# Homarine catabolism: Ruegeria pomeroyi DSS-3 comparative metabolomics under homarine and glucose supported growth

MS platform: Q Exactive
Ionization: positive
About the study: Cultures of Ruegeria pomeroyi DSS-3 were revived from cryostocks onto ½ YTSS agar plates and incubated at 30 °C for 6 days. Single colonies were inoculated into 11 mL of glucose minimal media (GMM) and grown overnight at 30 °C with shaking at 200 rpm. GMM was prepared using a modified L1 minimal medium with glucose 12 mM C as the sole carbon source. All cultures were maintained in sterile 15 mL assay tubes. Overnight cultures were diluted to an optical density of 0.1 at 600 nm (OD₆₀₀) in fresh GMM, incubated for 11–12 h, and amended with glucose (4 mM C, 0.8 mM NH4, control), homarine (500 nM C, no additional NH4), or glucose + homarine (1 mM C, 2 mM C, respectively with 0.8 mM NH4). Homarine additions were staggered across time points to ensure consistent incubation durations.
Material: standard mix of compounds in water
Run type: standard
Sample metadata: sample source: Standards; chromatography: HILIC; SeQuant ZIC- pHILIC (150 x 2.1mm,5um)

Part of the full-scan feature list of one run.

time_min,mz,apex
0.10,105.045,2.2e5
0.10,210.058,1.6e5
0.10,113.060,1.4e5
0.10,102.055,1.3e5
0.10,170.027,1.1e5
0.10,111.081,9.6e4
0.10,125.096,7.8e4
0.10,143.107,7.5e4
0.10,136.971,6.8e4
0.10,138.969,6.6e4
0.10,226.053,5.8e4
0.12,95.019,2.4e5
0.12,219.047,2.4e5
0.12,100.040,1.9e5
0.12,97.065,1.7e5
0.12,72.045,1.6e5
0.12,115.076,1.3e5
0.12,138.066,1.1e5
0.12,391.284,1.1e5
0.12,100.087,1.0e5
0.12,136.022,1.0e5
0.12,81.071,9.8e4
0.12,95.086,8.7e4
0.12,111.044,8.3e4
0.12,114.030,7.5e4
0.12,101.035,7.2e4
0.12,107.086,5.8e4
0.12,109.102,5.8e4
0.12,139.112,5.7e4
0.12,151.112,5.6e4
0.12,128.046,5.0e4
0.12,135.117,4.9e4
0.12,89.060,4.1e4
0.12,139.075,3.6e4
0.12,105.070,2.9e4
0.12,148.039,2.4e4
0.12,109.065,2.3e4
0.14,132.102,1.8e5
0.14,86.061,1.7e5
0.14,126.103,1.5e5
0.14,110.072,1.5e5
0.14,112.087,1.3e5
0.14,127.087,1.2e5
0.14,88.051,1.2e5
0.14,129.066,1.1e5
0.14,117.066,1.1e5
0.14,113.046,1.0e5
0.14,111.067,8.0e4
0.14,89.072,7.9e4
0.14,139.050,7.8e4
0.14,110.060,7.3e4
0.14,152.082,6.8e4
0.14,109.076,6.7e4
0.14,127.062,5.3e4
0.14,138.055,5.2e4
0.14,128.071,5.1e4
0.14,154.134,4.9e4
0.14,156.077,4.8e4
0.14,116.082,4.8e4
0.14,142.061,4.1e4
0.14,157.097,4.1e4
0.14,236.074,3.6e4
0.14,169.072,3.6e4
0.14,76.076,3.3e4
0.14,172.097,3.2e4
0.14,139.061,3.0e4
0.14,245.095,2.9e4
0.14,122.060,2.5e4
0.15,75.056,2.4e5
0.15,90.092,1.9e5
0.15,102.067,9.5e4
0.15,130.061,6.3e4
0.17,91.051,1.7e5
0.17,352.259,2.7e4
0.18,285.200,3.8e4
0.18,176.139,1.8e4
0.18,286.212,1.8e4
0.20,145.986,2.8e4
0.20,428.276,2.7e4
0.20,233.915,2.1e4
0.20,358.234,1.6e4
0.24,106.066,2.0e4
0.27,94.066,1.7e5
0.27,436.342,1.9e4
0.27,179.064,1.6e4
0.29,235.913,2.0e4
0.30,136.076,3.8e4
0.32,108.081,7.1e4
0.36,70.066,1.0e5
0.37,69.045,3.2e4
0.39,208.935,2.1e4
0.39,367.094,1.8e4
0.42,86.061,1.2e5
0.42,133.063,2.1e4
0.44,150.091,1.8e4
0.47,70.066,9.8e4
0.47,60.058,4.8e4
0.47,126.103,4.3e4
0.49,88.113,2.6e4
0.56,149.117,2.1e4
0.56,133.063,2.0e4
0.57,383.218,1.7e4
0.59,124.087,4.0e4
0.59,84.081,1.8e4
0.64,408.368,1.6e4
0.67,112.051,7.4e4
0.71,69.045,3.1e4
0.75,133.076,2.6e4
0.82,128.954,4.1e4
0.84,133.064,2.2e4
0.90,475.297,1.9e4
0.99,123.092,1.2e5
1.02,316.188,3.1e4
1.02,400.244,2.8e4
1.07,62.982,2.7e4
1.07,133.063,2.1e4
1.07,144.927,1.7e4
1.08,189.139,1.8e4
1.10,199.181,1.9e4
1.12,127.074,5.3e4
1.12,397.270,2.0e4
1.12,162.111,1.8e4
1.13,154.098,2.1e4
1.13,137.082,1.8e4
1.13,149.082,1.7e4
1.16,235.081,2.0e4
1.16,139.018,2.0e4
1.21,569.098,5.6e4
1.21,628.195,2.2e4
1.23,564.143,2.1e5
1.24,540.375,2.3e5
1.24,584.401,3.7e4
1.24,554.176,3.0e4
1.24,389.112,2.1e4
1.24,702.214,2.0e4
1.24,400.887,1.7e4
1.24,78.956,1.7e4
1.26,86.061,1.8e5
1.26,335.011,4.2e4
1.26,183.102,1.6e4
1.28,566.138,3.8e4
1.28,496.348,3.6e4
1.29,279.159,4.2e4
1.29,342.202,3.0e4
1.29,275.175,2.0e4
1.29,292.154,1.9e4
1.29,648.161,1.7e4
1.31,460.149,1.9e5
1.31,518.155,1.2e5
1.31,484.312,2.6e4
1.31,851.157,2.3e4
1.31,454.050,2.1e4
1.31,237.061,1.9e4
1.32,415.091,1.7e5
1.32,265.056,9.9e4
1.32,133.032,9.5e4
1.32,563.111,4.6e4
1.32,369.200,4.4e4
1.32,459.055,3.0e4
1.32,455.044,2.2e4
1.32,407.239,2.1e4
1.32,115.095,2.1e4
1.32,476.144,2.0e4
1.32,488.181,1.6e4
1.34,265.954,3.5e4
1.34,347.059,3.3e4
1.36,453.047,1.3e5
1.36,283.067,8.5e4
1.36,380.228,8.2e4
1.36,342.104,4.9e4
1.36,267.951,3.6e4
1.36,105.037,2.7e4
1.36,165.147,1.8e4
1.37,261.133,1.2e5
1.37,393.259,9.6e4
1.37,380.264,6.9e4
1.37,353.200,6.0e4
1.37,357.152,5.2e4
1.37,393.223,5.2e4
1.37,303.144,5.0e4
1.37,311.233,4.4e4
1.37,394.244,4.1e4
1.37,155.070,3.5e4
1.37,366.249,3.4e4
1.37,223.108,3.4e4
1.37,408.223,2.5e4
1.37,371.168,2.2e4
1.39,366.176,1.1e5
1.39,291.180,1.0e5
1.39,302.196,3.2e4
1.39,321.145,2.6e4
1.39,157.086,2.5e4
1.39,317.196,2.3e4
1.39,407.202,2.3e4
1.40,277.155,1.1e5
1.40,445.233,4.0e4
1.40,255.159,3.5e4
1.40,410.238,2.8e4
1.40,438.234,2.0e4
1.40,111.044,1.8e4
1.40,119.085,1.7e4
1.42,366.212,2.3e5
1.42,338.181,1.5e5
1.42,324.202,1.4e5
1.42,340.233,6.8e4
1.42,254.136,6.2e4
1.42,392.228,2.7e4
1.42,229.144,2.0e4
1.42,473.265,1.8e4
1.42,380.337,1.8e4
1.44,341.121,1.7e5
1.44,377.192,1.6e5
1.44,91.055,1.2e5
1.44,380.192,8.4e4
1.44,422.202,8.1e4
1.44,301.105,7.7e4
1.44,394.207,4.0e4
1.44,263.149,3.2e4
1.44,147.102,3.2e4
1.44,394.150,2.9e4
1.44,415.211,2.5e4
1.45,352.161,6.0e4
1.45,105.045,5.3e4
1.45,245.139,5.1e4
1.45,432.238,4.4e4
1.45,289.128,4.1e4
1.45,296.149,3.7e4
1.45,333.080,3.7e4
1.45,343.136,3.3e4
1.45,357.094,3.0e4
1.45,312.144,3.0e4
1.45,155.107,1.8e4
1.47,321.202,1.2e5
1.47,387.180,4.3e4
1.47,274.165,3.0e4
1.47,346.186,1.9e4
1.48,292.175,8.9e4
1.48,150.113,7.0e4
1.48,310.186,6.9e4
1.48,404.207,6.7e4
1.48,129.091,6.4e4
1.48,319.186,4.5e4
1.48,537.166,2.8e4
1.48,134.097,2.7e4
1.48,160.097,2.7e4
1.48,112.112,2.2e4
1.48,308.170,2.1e4
1.50,306.155,2.2e5
1.50,72.081,1.9e5
1.50,322.222,1.4e5
1.50,231.123,8.9e4
1.50,112.062,7.4e4
1.50,96.045,5.4e4
1.50,247.154,3.4e4
1.50,149.060,3.4e4
1.50,188.092,3.0e4
1.50,220.170,3.0e4
1.50,191.164,2.9e4
1.50,371.131,2.7e4
1.52,327.105,2.2e5
1.52,205.144,1.9e5
1.52,262.165,1.9e5
1.52,307.186,1.6e5
1.52,287.089,1.5e5
1.52,222.170,1.2e5
1.52,204.095,1.2e5
1.52,306.191,8.9e4
1.52,247.118,7.6e4
1.52,191.118,6.7e4
1.52,431.086,6.4e4
1.52,106.053,4.5e4
1.52,243.123,4.2e4
1.52,487.179,4.0e4
1.52,290.196,3.9e4
1.52,343.079,3.3e4
1.52,226.893,2.7e4
1.52,420.186,2.6e4
1.52,84.058,2.4e4
1.52,151.087,2.4e4
1.52,207.113,2.3e4
1.52,123.117,2.1e4
1.52,225.148,2.1e4
1.53,363.176,1.9e5
1.53,248.149,1.6e5
1.53,408.186,9.5e4
1.53,305.171,9.0e4
1.53,285.140,5.9e4
1.53,348.202,5.4e4
1.53,378.212,4.8e4
1.53,88.051,4.2e4
1.53,142.050,4.1e4
1.53,275.139,3.6e4
1.53,205.097,3.5e4
1.53,66.035,2.8e4
1.53,201.112,2.7e4
1.53,167.107,2.6e4
1.53,193.159,2.5e4
1.53,65.027,2.2e4
1.53,123.859,2.2e4
1.53,295.210,1.8e4
1.55,101.024,2.3e5
1.55,271.058,2.0e5
1.55,327.031,8.3e4
1.55,249.133,6.5e4
1.55,294.155,6.4e4
1.55,328.125,5.5e4
1.55,285.200,4.5e4
1.55,334.186,4.4e4
1.55,337.232,4.3e4
1.55,339.105,3.6e4
1.55,231.086,3.3e4
1.55,249.216,3.1e4
1.55,290.160,2.9e4
1.55,288.180,2.9e4
1.56,320.134,1.4e5
1.56,229.107,8.4e4
1.56,259.117,7.0e4
1.56,69.045,5.5e4
1.56,96.056,3.5e4
1.56,229.199,3.1e4
1.56,105.070,2.9e4
1.56,192.175,2.9e4
1.56,332.170,2.6e4
1.56,165.147,2.3e4
1.58,275.112,2.4e5
1.58,378.176,1.9e5
1.58,264.180,1.3e5
1.58,333.166,1.3e5
1.58,276.144,8.5e4
1.58,269.100,8.3e4
1.58,187.097,7.9e4
1.58,105.045,6.2e4
1.58,189.076,5.5e4
1.58,169.086,4.8e4
1.58,304.139,4.4e4
1.58,321.023,4.0e4
1.58,247.181,3.9e4
1.58,234.185,3.9e4
1.58,313.176,3.7e4
1.58,263.168,3.2e4
1.58,113.096,2.9e4
1.58,114.055,2.9e4
1.58,106.066,2.8e4
1.58,171.154,2.8e4
1.58,176.139,2.6e4
1.58,371.327,2.1e4
1.59,71.050,2.3e5
1.59,86.061,2.1e5
1.59,217.160,2.1e5
1.59,236.149,1.1e5
1.59,204.123,1.1e5
1.59,313.068,1.1e5
1.59,175.179,1.0e5
1.59,275.160,4.5e4
1.59,191.128,3.2e4
1.59,120.081,3.0e4
1.59,82.066,2.4e4
1.61,173.081,1.6e5
1.61,158.154,1.1e5
1.61,206.102,9.0e4
1.61,279.093,6.4e4
1.61,99.045,5.4e4
1.61,241.134,5.3e4
1.61,169.050,4.9e4
1.61,437.265,3.9e4
1.61,252.217,3.6e4
1.61,250.165,3.4e4
1.61,165.139,3.0e4
1.61,274.165,2.6e4
1.62,134.081,1.6e5
1.62,338.181,1.6e5
1.62,89.060,9.4e4
1.62,136.097,7.5e4
1.62,145.122,6.3e4
1.62,244.191,6.2e4
1.62,293.170,5.7e4
1.62,163.075,4.7e4
1.62,262.171,4.7e4
1.62,276.159,4.4e4
1.62,222.134,4.3e4
1.62,304.175,4.0e4
1.62,238.211,3.7e4
1.62,127.075,3.7e4
1.62,315.105,3.6e4
1.62,276.181,3.6e4
1.62,228.123,3.4e4
1.62,279.238,3.0e4
1.62,262.144,2.9e4
1.62,274.129,2.3e4
1.62,155.118,2.2e4
1.62,182.118,1.9e4
1.64,180.159,1.5e5
1.64,311.103,1.3e5
1.64,273.073,1.1e5
1.64,222.188,7.4e4
1.64,111.081,5.0e4
1.64,107.071,4.9e4
1.64,235.118,4.6e4
1.64,174.113,3.6e4
1.64,155.070,3.6e4
